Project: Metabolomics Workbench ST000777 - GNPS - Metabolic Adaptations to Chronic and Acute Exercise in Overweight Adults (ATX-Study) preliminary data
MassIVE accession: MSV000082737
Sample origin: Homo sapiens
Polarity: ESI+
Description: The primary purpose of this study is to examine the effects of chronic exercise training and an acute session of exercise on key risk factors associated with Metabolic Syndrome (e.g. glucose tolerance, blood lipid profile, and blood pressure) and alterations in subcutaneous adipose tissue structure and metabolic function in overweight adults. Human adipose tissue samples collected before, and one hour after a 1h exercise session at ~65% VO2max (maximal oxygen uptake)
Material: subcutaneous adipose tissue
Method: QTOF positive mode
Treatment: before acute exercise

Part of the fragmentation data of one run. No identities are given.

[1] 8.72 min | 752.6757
[88.1136,49]
[493.4263,9]
[521.4579,14]
[549.4846,4]
[575.5071,1]
[577.5146,1]
[735.6119,1]
[750.2697,1]
[752.6729,100]

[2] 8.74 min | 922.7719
[293.2168,2]
[467.3765,2]
[491.3931,2]
[505.3892,2]
[577.5157,11]
[589.4834,4]
[615.4976,8]
[631.4903,2]
[649.4998,3]
[837.6682,2]
[871.7122,3]
[871.7692,2]
[887.7349,2]
[922.7648,100]

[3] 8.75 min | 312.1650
[57.0735,19]
[73.0273,32]
[88.1140,23]
[133.0850,7]
[183.0966,79]
[183.1094,38]
[185.0893,8]
[186.0430,25]
[228.1361,9]
[239.1483,100]
[249.1346,39]
[267.1586,30]
[295.1530,11]

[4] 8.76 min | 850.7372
[523.4741,10]
[535.4809,15]
[547.4697,9]
[551.5162,9]
[561.4860,14]
[575.5071,16]
[577.4332,9]
[577.5189,38]
[763.6036,27]
[815.6603,8]
[815.7129,29]
[833.6597,8]
[833.7171,9]
[850.7407,100]

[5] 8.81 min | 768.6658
[102.1281,86]
[103.1304,32]
[184.0727,33]
[467.3691,69]
[467.3980,14]
[495.4016,97]
[523.4723,8]
[549.4828,13]
[577.5182,7]
[578.5420,12]
[579.5446,100]
[607.5756,14]
[627.5353,26]
[751.5498,8]

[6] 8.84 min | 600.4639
[67.0565,4]
[89.0594,15]
[96.0899,10]
[133.0866,17]
[161.1273,8]
[177.1072,7]
[285.2347,6]
[313.2716,52]
[415.2523,99]
[439.3892,7]
[461.3127,7]
[565.5577,100]
[583.5658,64]

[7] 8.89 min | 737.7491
[88.1127,37]
[437.3589,11]
[438.3674,19]
[439.3719,20]
[440.3730,17]
[493.4102,11]
[494.4176,10]
[519.4316,10]
[520.4327,16]
[522.4422,9]
[632.6342,24]
[650.6454,13]
[702.5718,11]
[737.7492,100]

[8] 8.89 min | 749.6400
[59.0635,13]
[184.0707,1]
[432.3422,1]
[543.4412,1]
[632.6162,1]
[632.6436,1]
[650.6353,1]
[651.5218,1]
[689.5109,1]
[689.5380,1]
[747.2252,1]
[749.6390,100]

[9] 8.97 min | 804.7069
[88.1138,28]
[413.2668,1]
[414.2701,1]
[493.4244,4]
[519.4402,2]
[521.4565,1]
[545.4568,2]
[547.4718,10]
[573.4893,12]
[575.5040,11]
[601.5197,15]
[603.5356,1]
[787.6476,3]
[804.7008,100]

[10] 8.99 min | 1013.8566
[88.1140,2]
[100.1140,1]
[143.1186,1]
[429.3691,8]
[430.3812,4]
[445.3698,14]
[446.3688,10]
[488.4364,1]
[895.6989,1]
[909.6678,1]
[928.6692,1]
[952.6931,1]
[953.7059,1]
[1013.8555,100]

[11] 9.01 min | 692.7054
[59.0636,15]
[88.1155,2]
[149.1296,2]
[395.3458,1]
[577.5164,18]
[601.5239,2]
[619.5136,6]
[619.5416,6]
[634.6420,5]
[657.5569,3]
[657.6547,3]
[674.6690,6]
[692.6985,100]

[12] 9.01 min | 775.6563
[59.0648,6]
[184.0760,2]
[207.0284,2]
[221.0856,1]
[222.0859,3]
[255.1235,2]
[319.2021,2]
[385.2686,2]
[445.1880,2]
[445.2086,5]
[550.4862,2]
[690.5697,5]
[715.4529,30]
[775.6506,100]
